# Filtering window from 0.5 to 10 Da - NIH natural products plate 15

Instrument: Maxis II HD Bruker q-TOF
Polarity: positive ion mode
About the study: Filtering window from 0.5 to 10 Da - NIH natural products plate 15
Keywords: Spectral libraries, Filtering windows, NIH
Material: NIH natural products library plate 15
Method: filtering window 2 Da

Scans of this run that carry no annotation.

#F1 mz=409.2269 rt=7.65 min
225.1104 / 100, 226.1127 / 8, 207.0990 / 6,
225.1452 / 3, 365.2269 / 3

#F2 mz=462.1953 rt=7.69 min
283.0590 / 100, 311.1293 / 62, 310.1284 / 42,
323.0476 / 26, 372.2084 / 19, 301.0685 / 16,
201.0142 / 14, 312.1289 / 14, 432.1460 / 13,
223.0656 / 11, 359.1270 / 11, 383.1508 / 10,
159.1019 / 10, 444.1584 / 9, 123.0445 / 9,
180.9387 / 9, 199.1208 / 9, 297.2690 / 9,
373.1507 / 9, 118.0878 / 8, 175.1512 / 8,
401.2388 / 8, 191.1791 / 8, 221.1281 / 8,
251.1687 / 8, 351.1889 / 8, 315.0443 / 8,
405.1049 / 8, 124.0454 / 8, 311.1856 / 8,
426.2650 / 8, 215.0165 / 7, 230.1273 / 7,
233.0435 / 7, 406.1074 / 7, 433.2624 / 7

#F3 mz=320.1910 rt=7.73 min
193.1245 / 100, 123.0441 / 67, 303.1578 / 21,
291.1025 / 19, 180.9851 / 14, 162.9732 / 13,
137.0595 / 12, 194.1249 / 12, 287.0625 / 10,
175.1125 / 9, 288.0583 / 7, 240.9885 / 7,
292.1053 / 7, 84.9603 / 6, 241.9963 / 6,
181.9829 / 6, 275.1038 / 6, 302.1765 / 6,
284.0979 / 6, 176.1143 / 5, 198.9900 / 5,
259.0609 / 4, 289.0747 / 4, 187.0785 / 4,
130.9401 / 4, 217.2522 / 4, 182.0045 / 3,
279.0427 / 3, 182.9873 / 3, 153.0943 / 3,
287.1096 / 3, 210.0610 / 3, 101.0565 / 3,
131.8812 / 3, 154.0255 / 3, 183.0061 / 3

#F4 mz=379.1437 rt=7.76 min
301.1060 / 100, 265.1245 / 28, 347.1086 / 24,
317.2460 / 22, 301.1414 / 20, 271.0995 / 16,
343.1576 / 15, 259.0986 / 10, 283.1368 / 10,
241.1647 / 7, 260.0981 / 7, 259.1267 / 7,
333.1313 / 7, 325.1397 / 6, 315.2384 / 6,
126.0706 / 6, 189.0603 / 6, 316.2274 / 5,
338.6995 / 5, 254.1198 / 5, 272.1031 / 5,
284.1531 / 5, 259.0361 / 5, 277.1002 / 5,
139.0062 / 5, 302.1074 / 5, 136.1404 / 5,
282.0693 / 5, 286.0630 / 5, 344.0987 / 5,
315.0831 / 4, 272.2573 / 4, 286.0999 / 4,
336.1617 / 4, 361.0708 / 4, 100.9886 / 4

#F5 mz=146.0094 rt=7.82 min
116.0046 / 100, 125.0124 / 66, 123.9919 / 54,
107.0012 / 49, 146.0111 / 37, 124.9878 / 17,
134.9158 / 16, 122.0160 / 13, 118.0630 / 12,
116.0531 / 12, 140.9299 / 10, 91.0574 / 9,
107.0438 / 8, 72.0803 / 7, 119.0879 / 7,
125.9947 / 7, 115.9461 / 6, 126.0104 / 6,
117.0639 / 6, 135.9297 / 5, 128.9528 / 5

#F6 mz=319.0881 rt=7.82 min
162.9737 / 100, 180.9847 / 86, 240.9880 / 65,
287.0555 / 63, 259.0600 / 55, 291.1022 / 46,
198.9948 / 16, 215.0723 / 16, 319.0895 / 11,
213.0535 / 8, 84.9608 / 8, 288.0554 / 5,
292.1042 / 5, 231.0641 / 4, 260.0688 / 4,
258.9953 / 4, 163.9751 / 4, 241.9909 / 4,
203.0688 / 3, 193.1245 / 3, 69.0694 / 2,
214.0630 / 2, 155.1451 / 2, 288.1412 / 2,
87.9115 / 2, 181.9998 / 2

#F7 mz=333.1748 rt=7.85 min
333.1700 / 100, 315.1584 / 30, 273.1102 / 24,
259.0976 / 20, 255.1030 / 6, 243.1009 / 5,
316.1647 / 5, 315.2221 / 3, 241.0957 / 3,
274.1207 / 3, 291.1254 / 2, 149.0643 / 2,
297.1494 / 2, 125.0600 / 2, 254.9668 / 2,
260.0971 / 2, 217.0471 / 1, 316.2039 / 1,
201.0489 / 1, 273.0027 / 1, 226.0615 / 1,
79.0202 / 1, 314.1664 / 1, 105.0703 / 1,
86.0981 / 1, 131.9383 / 1, 139.0741 / 1,
181.0884 / 1, 84.0610 / 1, 240.8583 / 1,
216.1198 / 1, 235.1207 / 1, 240.1555 / 1,
292.1978 / 1, 156.0874 / 1, 191.0527 / 1

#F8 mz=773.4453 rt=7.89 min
157.0982 / 100, 513.2798 / 43, 159.0898 / 39,
343.1739 / 37, 431.2650 / 32, 414.2104 / 28,
261.1644 / 27, 674.3723 / 26, 442.2437 / 24,
134.0928 / 22, 414.2418 / 20, 488.3283 / 20,
471.2021 / 17, 360.2287 / 16, 333.2061 / 16,
415.2190 / 15, 158.0957 / 15, 745.4667 / 15,
258.1268 / 15, 472.2095 / 15, 223.0653 / 14,
129.1014 / 13, 228.1768 / 13, 386.2431 / 12,
490.2835 / 12, 256.1619 / 12, 514.3021 / 12,
612.3408 / 12, 305.0698 / 12, 513.3214 / 11,
139.0870 / 11, 303.1260 / 11, 386.2102 / 10,
516.3185 / 10, 399.1702 / 10, 369.1886 / 10

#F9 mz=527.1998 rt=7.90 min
299.0914 / 100, 327.0865 / 89, 195.0660 / 67,
271.0962 / 42, 359.1117 / 30, 219.0656 / 24,
255.1011 / 12, 331.1183 / 12, 300.0966 / 12,
191.0678 / 11, 296.0702 / 11, 283.0970 / 11,
249.0730 / 10, 328.0898 / 9, 268.0728 / 9,
315.1245 / 9, 295.0589 / 8, 169.0496 / 7,
196.0680 / 7, 169.0846 / 7, 284.1015 / 7,
221.0803 / 7, 284.0706 / 6, 151.0746 / 6,
240.0765 / 5, 272.0988 / 5, 267.0636 / 4,
303.1225 / 4, 256.0706 / 4, 243.1011 / 4,
256.1063 / 4, 329.1099 / 4, 277.1086 / 4,
271.1405 / 3, 241.0849 / 3, 510.2057 / 3

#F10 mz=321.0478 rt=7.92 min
289.0170 / 100, 321.0439 / 18, 290.0196 / 12,
307.0284 / 8, 233.0289 / 5, 261.0207 / 2

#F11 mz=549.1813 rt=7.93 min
381.1340 / 100, 115.9585 / 25, 471.2022 / 18,
339.7136 / 11, 457.1512 / 10, 125.1238 / 10,
161.0561 / 10, 267.9937 / 9, 152.9886 / 9,
518.1293 / 8, 239.0231 / 8, 284.2469 / 8,
193.1245 / 8, 369.1984 / 7, 416.1677 / 7,
119.9507 / 7, 213.0709 / 7, 149.1041 / 7,
195.0681 / 7, 101.0226 / 7, 185.8922 / 7,
306.2261 / 7, 336.0960 / 7, 366.8911 / 7,
459.3385 / 7, 133.9691 / 7, 245.0568 / 7,
155.1030 / 6, 465.1509 / 6, 327.0757 / 6,
409.1696 / 6, 93.0274 / 6, 299.0196 / 6,
350.2173 / 6, 366.4191 / 6, 369.2480 / 6

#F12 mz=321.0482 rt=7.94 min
289.0173 / 100, 290.0201 / 11, 307.0275 / 7,
233.0282 / 4

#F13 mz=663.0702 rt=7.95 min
343.0259 / 100, 383.1899 / 15, 344.0297 / 10,
303.1521 / 7, 359.0049 / 6, 281.1457 / 6,
330.1866 / 6, 543.2198 / 5, 87.0784 / 4,
241.1639 / 4, 549.0522 / 4, 285.0686 / 3,
142.0223 / 3, 332.1246 / 3, 250.1993 / 3,
147.0384 / 3, 164.1078 / 3, 111.0416 / 3,
177.1642 / 3, 328.0580 / 3, 343.1443 / 3,
347.0735 / 3, 368.0572 / 3, 451.1860 / 3,
231.2172 / 3, 164.0391 / 3, 356.0934 / 3,
114.0998 / 2, 194.0510 / 2, 327.9715 / 2,
223.0597 / 2, 341.1624 / 2, 648.2860 / 2,
198.1206 / 2, 211.1081 / 2, 149.0264 / 2

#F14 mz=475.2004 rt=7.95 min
475.1959 / 100, 295.1522 / 12, 362.1447 / 4,
203.0308 / 4, 304.2566 / 3, 337.1296 / 2,
457.3063 / 2, 168.1795 / 2, 329.2223 / 2,
397.1297 / 2, 245.1595 / 2, 414.1628 / 2,
95.0496 / 1, 415.1569 / 1, 378.1613 / 1,
324.1688 / 1, 314.2124 / 1, 133.1031 / 1,
429.2045 / 1, 221.1252 / 1, 160.0536 / 1,
91.0517 / 1, 173.0923 / 1, 298.1162 / 1,
312.0945 / 1, 110.0906 / 1, 303.1933 / 1,
179.0984 / 1, 267.1873 / 1, 134.0934 / 1,
135.0758 / 1, 103.0365 / 1, 458.2079 / 1,
305.1348 / 1, 372.1286 / 1, 122.9167 / 1

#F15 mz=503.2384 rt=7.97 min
281.1562 / 100, 341.1771 / 68, 323.1659 / 22,
239.1078 / 15, 282.1582 / 10, 342.1791 / 8,
383.1862 / 8, 309.1494 / 7, 211.1126 / 5,
253.1592 / 4, 291.1387 / 4, 263.1431 / 4,
264.1517 / 3, 187.1124 / 3, 324.1688 / 3,
313.1805 / 2

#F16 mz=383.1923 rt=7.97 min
281.1546 / 100, 341.1756 / 64, 239.1073 / 28,
282.1569 / 15, 323.1638 / 14, 342.1779 / 11,
211.1129 / 5, 240.1093 / 4, 299.1653 / 4,
309.1493 / 4, 238.1000 / 3, 253.1218 / 2,
263.1458 / 2

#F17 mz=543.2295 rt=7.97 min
423.1791 / 100, 483.1987 / 97, 363.1576 / 72,
281.1530 / 32, 484.2052 / 14, 424.1778 / 14,
364.1604 / 11, 239.1080 / 10, 341.1729 / 7,
211.1120 / 7, 237.1286 / 6, 345.1456 / 5,
405.1660 / 5, 323.1660 / 5, 253.1571 / 4,
291.1368 / 4, 282.1580 / 4, 309.1548 / 4,
249.0901 / 3

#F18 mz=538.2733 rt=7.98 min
281.1545 / 100, 341.1752 / 95, 323.1651 / 55,
383.1856 / 24, 239.1080 / 16, 309.1490 / 14,
282.1574 / 13, 342.1783 / 11, 291.1371 / 8,
253.1581 / 7, 324.1672 / 6, 211.1118 / 6,
187.1125 / 4, 263.1434 / 4, 237.1295 / 3,
384.1898 / 3, 264.1490 / 3, 313.1805 / 2,
249.0901 / 2

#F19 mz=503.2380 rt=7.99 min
281.1557 / 100, 341.1765 / 78, 323.1654 / 25,
239.1080 / 15, 282.1577 / 12, 383.1857 / 10,
342.1790 / 10, 309.1497 / 9, 291.1381 / 5,
253.1594 / 5, 211.1123 / 4, 263.1435 / 4,
264.1506 / 4, 187.1128 / 3, 324.1674 / 3,
313.1800 / 2

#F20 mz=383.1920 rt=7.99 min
281.1543 / 100, 341.1748 / 69, 239.1071 / 32,
323.1641 / 15, 282.1587 / 15, 342.1779 / 9,
211.1101 / 6, 299.1636 / 3, 309.1499 / 3,
240.1111 / 3, 253.1203 / 2

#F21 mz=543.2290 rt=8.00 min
483.1992 / 100, 423.1776 / 95, 363.1574 / 64,
281.1543 / 25, 424.1794 / 12, 484.2047 / 10,
239.1068 / 9, 364.1584 / 8, 341.1756 / 6,
211.1122 / 6, 345.1448 / 5, 405.1681 / 5,
253.1608 / 5, 282.1599 / 4, 291.1396 / 4,
263.1380 / 4, 237.1278 / 4

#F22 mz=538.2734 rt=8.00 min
281.1541 / 100, 341.1743 / 93, 323.1634 / 49,
383.1846 / 24, 309.1479 / 14, 239.1071 / 13,
282.1553 / 11, 342.1788 / 10, 291.1388 / 6,
253.1590 / 6, 324.1643 / 5, 211.1129 / 5,
141.0544 / 3, 384.1906 / 3, 187.1126 / 3,
267.1382 / 3, 237.1282 / 3, 310.1536 / 3,
264.1515 / 3, 263.1443 / 2, 299.1631 / 2,
313.1802 / 2, 281.1205 / 2

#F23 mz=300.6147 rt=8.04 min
229.0795 / 100, 180.9889 / 83, 238.0944 / 59,
281.1549 / 47, 239.1073 / 45, 226.2185 / 37,
179.1078 / 35, 98.9749 / 33, 162.9725 / 32,
240.9823 / 30, 180.1136 / 29, 79.0221 / 28,
285.0744 / 25, 198.1203 / 24, 291.1328 / 19,
221.9158 / 19, 234.9945 / 18, 283.1853 / 16,
152.1145 / 16, 95.0844 / 15, 135.8185 / 15,
282.1628 / 15, 157.0251 / 14, 223.9267 / 14,
228.0273 / 14, 265.1797 / 14, 208.0720 / 14,
96.0776 / 13, 206.0953 / 13, 267.0735 / 13,
139.0741 / 13, 283.8918 / 13, 176.9897 / 13,
111.0479 / 12, 163.0756 / 12, 83.0887 / 12

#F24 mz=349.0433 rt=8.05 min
317.0112 / 100, 318.0140 / 10, 335.0213 / 8

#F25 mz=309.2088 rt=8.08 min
291.1951 / 100, 273.1847 / 74, 135.0814 / 33,
217.1587 / 28, 123.0808 / 27, 147.0812 / 26,
119.0861 / 25, 125.0967 / 25, 171.1023 / 21,
219.1366 / 20, 109.0647 / 19, 235.1698 / 18,
97.1018 / 18, 152.9453 / 17, 105.0699 / 17,
145.0999 / 17, 292.1993 / 17, 131.0861 / 15,
237.1505 / 15, 81.0693 / 14, 170.9567 / 13,
107.0850 / 13, 274.1852 / 12, 109.1008 / 12,
149.0963 / 12, 161.0960 / 11, 157.1011 / 10,
199.1467 / 10, 248.9679 / 10, 153.0896 / 9,
189.1152 / 9, 95.0845 / 9, 159.1179 / 9,
230.9594 / 9, 79.0543 / 9, 245.1906 / 8

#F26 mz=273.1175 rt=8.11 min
217.0488 / 100, 231.0661 / 65, 218.0544 / 7,
232.0679 / 6, 161.1009 / 4, 243.0547 / 4,
257.0894 / 3, 245.1288 / 2, 160.1227 / 2,
241.1268 / 2, 189.0508 / 2, 83.0470 / 2

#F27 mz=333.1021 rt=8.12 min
333.0972 / 100, 318.0733 / 14, 303.0488 / 10,
319.0766 / 2, 289.0726 / 1, 304.0589 / 1,
318.1242 / 1

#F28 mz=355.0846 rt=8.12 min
355.0795 / 100, 340.0528 / 11, 308.0850 / 10,
277.1417 / 9, 265.1797 / 7, 321.1857 / 7,
219.0255 / 6, 174.1345 / 6, 259.0616 / 6,
118.9491 / 5, 325.0548 / 5, 257.2252 / 5,
241.2070 / 5, 167.1085 / 5, 125.0993 / 5,
225.1129 / 5, 97.1071 / 5, 109.1020 / 5,
79.0528 / 4, 279.1589 / 4, 284.0559 / 4,
337.1204 / 4, 156.1097 / 4, 169.0956 / 4,
179.0611 / 4, 216.9827 / 4, 291.1080 / 4,
347.1993 / 4, 240.1616 / 4, 250.1867 / 4,
258.0835 / 4, 332.0122 / 4, 249.0247 / 4,
187.1437 / 4, 290.0779 / 4, 165.0897 / 4

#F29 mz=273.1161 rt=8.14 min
273.1127 / 100, 217.0489 / 49, 231.0654 / 46,
195.9409 / 4, 232.0655 / 3, 195.0978 / 3,
189.0509 / 3, 159.1202 / 3, 213.9451 / 2,
257.0672 / 2, 218.0514 / 2, 194.0427 / 2,
79.0246 / 2, 255.2091 / 2, 243.0537 / 2,
86.0851 / 2, 161.0586 / 2, 169.0052 / 1,
262.0503 / 1, 109.0979 / 1, 196.8746 / 1,
227.1186 / 1, 234.0703 / 1, 240.0969 / 1,
255.1729 / 1, 195.0714 / 1, 214.0615 / 1,
126.9986 / 1, 229.0309 / 1, 88.0366 / 1,
145.0205 / 1, 112.0515 / 1, 237.1796 / 1,
241.0558 / 1, 248.9682 / 1, 118.9253 / 1

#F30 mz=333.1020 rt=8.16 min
333.0973 / 100, 318.0719 / 13, 303.0461 / 11,
283.0985 / 7, 149.0604 / 5, 259.0870 / 3,
200.0429 / 2, 204.0492 / 2, 261.0977 / 2,
260.0961 / 2, 314.1891 / 1, 218.0545 / 1,
272.0965 / 1, 229.0520 / 1, 199.1502 / 1,
234.1189 / 1, 230.0865 / 1, 291.1159 / 1,
251.1781 / 1, 135.0411 / 1, 211.0590 / 1,
259.8622 / 1, 139.0460 / 1, 274.9996 / 1,
195.1769 / 1, 237.1521 / 1, 289.1340 / 1,
121.1051 / 1, 272.9873 / 1, 115.0552 / 1,
216.0642 / 1, 231.0963 / 1, 137.0863 / 1,
245.1719 / 1, 223.1309 / 1, 245.8415 / 1

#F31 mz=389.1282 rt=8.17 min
357.0978 / 100, 211.0597 / 81, 193.0504 / 53,
165.0503 / 44, 232.9613 / 34, 250.9685 / 27,
233.0101 / 16, 147.0420 / 16, 214.9910 / 16,
248.9777 / 15, 223.1241 / 14, 157.0557 / 14,
121.1128 / 14, 311.0067 / 13, 216.9812 / 13,
356.1317 / 13, 154.9411 / 11, 195.0714 / 11,
80.9500 / 10, 323.2260 / 9, 161.0889 / 9,
207.1112 / 9, 127.0815 / 9, 182.1332 / 9,
249.9761 / 9, 123.0445 / 9, 147.0697 / 9,
123.1217 / 8, 105.0683 / 8, 125.0615 / 8,
293.0819 / 8, 311.2557 / 8, 262.1455 / 8,
269.1795 / 8, 275.2040 / 8, 352.7589 / 8

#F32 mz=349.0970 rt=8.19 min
229.0501 / 100, 289.0704 / 99, 290.0732 / 13,
230.0539 / 9

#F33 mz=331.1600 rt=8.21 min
259.0964 / 100, 203.0356 / 85, 217.0502 / 66,
275.0923 / 42, 289.1090 / 29, 313.1422 / 27,
257.0785 / 24, 229.0881 / 16, 271.0962 / 10,
260.0927 / 8, 204.0380 / 6, 155.1076 / 6,
218.0509 / 5, 258.0853 / 5, 278.2146 / 5,
259.2416 / 5, 259.1386 / 4, 277.2136 / 4,
253.1671 / 4, 213.0623 / 4, 271.0013 / 4,
249.2226 / 4, 291.1597 / 3, 163.0389 / 3,
217.0873 / 3, 243.0987 / 3, 255.0981 / 3,
91.0554 / 3, 165.0897 / 3, 78.9203 / 3,
71.0511 / 3, 165.1280 / 3, 147.0480 / 3,
167.1599 / 3, 109.0647 / 3, 167.1162 / 3

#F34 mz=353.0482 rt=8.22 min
321.0168 / 100, 293.0219 / 66, 249.0320 / 44,
247.0166 / 41, 322.0191 / 13, 275.0111 / 12,
213.0548 / 9, 214.0626 / 9, 265.0269 / 7,
294.0238 / 7, 277.0262 / 7, 229.0509 / 6,
248.0203 / 5, 185.0607 / 5, 250.0346 / 4,
219.0218 / 4, 221.0366 / 3, 240.0416 / 3,
257.0449 / 2

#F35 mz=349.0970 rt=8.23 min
289.0716 / 100, 229.0499 / 99, 349.0919 / 28,
290.0759 / 13, 230.0504 / 6, 257.0507 / 5,
285.0406 / 3, 99.0767 / 3, 232.1480 / 2

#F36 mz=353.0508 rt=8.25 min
321.0186 / 100, 293.0229 / 55, 249.0324 / 27,
247.0169 / 26, 322.0204 / 11, 275.0116 / 9,
213.0555 / 6, 294.0246 / 6, 265.0267 / 5,
214.0630 / 5, 229.0502 / 5, 277.0262 / 5,
248.0197 / 3, 250.0352 / 3, 185.0606 / 3,
221.0369 / 2

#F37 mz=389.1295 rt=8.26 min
211.0609 / 100, 357.0966 / 62, 193.0500 / 51,
329.1018 / 12, 165.0555 / 9, 358.0994 / 8,
212.0641 / 8, 137.0596 / 7, 194.0540 / 4,
69.0350 / 2

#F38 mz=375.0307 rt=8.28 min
181.0495 / 100, 359.1068 / 64, 182.0519 / 55,
373.1298 / 33, 183.0527 / 22, 179.0658 / 19,
199.1363 / 16, 358.0930 / 16, 329.1431 / 11,
178.0609 / 10, 357.0979 / 10, 372.7495 / 10

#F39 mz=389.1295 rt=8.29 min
165.0543 / 100, 211.0608 / 47, 357.0953 / 35,
193.0504 / 31, 329.1023 / 7, 389.1249 / 6,
358.0932 / 6, 357.1379 / 5, 212.0666 / 4,
166.0616 / 2

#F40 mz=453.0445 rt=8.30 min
375.0245 / 100, 223.0608 / 56, 376.0265 / 17,
375.0910 / 3, 416.0541 / 2
